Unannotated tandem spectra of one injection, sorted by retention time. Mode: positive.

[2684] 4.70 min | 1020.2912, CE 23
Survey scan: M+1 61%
149.024 3
193.050 13
235.097 4
359.077 2
385.092 10
427.139 9
917.193 4
1003.266 100
1004.272 6

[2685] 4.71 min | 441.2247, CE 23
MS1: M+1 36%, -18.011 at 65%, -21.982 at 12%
56.987 2
87.044 4
96.960 2
177.891 2
191.166 2
254.280 2
283.070 2
360.656 2
441.225 100

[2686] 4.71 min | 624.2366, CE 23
65.896 7
181.070 6
184.073 100
185.077 10
242.895 7
283.019 12
284.022 7
295.104 7
444.256 26

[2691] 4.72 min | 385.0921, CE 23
111.971 1
146.154 1
209.003 1
235.017 1
237.908 1
314.829 1
385.092 100

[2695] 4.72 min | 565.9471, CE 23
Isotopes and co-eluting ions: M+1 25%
133.302 95
139.321 97
188.625 87
266.961 87
337.607 100
414.599 83
423.162 86
436.640 84

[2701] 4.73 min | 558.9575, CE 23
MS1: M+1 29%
176.160 59
199.999 63
203.043 58
243.766 62
272.000 75
342.154 83
385.256 60
414.213 100
457.666 69
487.761 66

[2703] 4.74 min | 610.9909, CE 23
184.073 24
192.136 3
203.250 3
221.084 8
239.095 11
240.095 4
287.958 3
299.063 9
300.063 4
355.070 100
356.070 39
381.222 3
415.037 8
416.036 6
489.058 4
549.187 5

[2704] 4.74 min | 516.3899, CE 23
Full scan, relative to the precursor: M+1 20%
74.041 2
88.978 2
184.073 100
185.077 26
498.380 4
516.390 19

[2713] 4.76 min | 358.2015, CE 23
358.068 1
358.368 100

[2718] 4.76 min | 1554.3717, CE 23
193.050 19
385.092 19
577.134 24
769.178 15
770.176 2
961.219 21
1537.344 100
1538.342 8

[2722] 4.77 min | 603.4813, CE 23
151.876 58
168.912 54
170.946 57
181.777 62
202.066 100
311.088 56
487.154 58
542.179 67
600.911 56

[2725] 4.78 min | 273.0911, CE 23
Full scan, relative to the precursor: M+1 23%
72.942 1
78.109 1
158.932 1
273.091 100

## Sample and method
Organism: Homo sapiens
MS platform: Thermo Orbitrap Exploris 240
Treatment: HCMV infection (TB40/E-GFP)
Strain: HFF-hTERT fibroblasts
Material: cultured fibroblast cells
Time: 48 hours post infection
Sample: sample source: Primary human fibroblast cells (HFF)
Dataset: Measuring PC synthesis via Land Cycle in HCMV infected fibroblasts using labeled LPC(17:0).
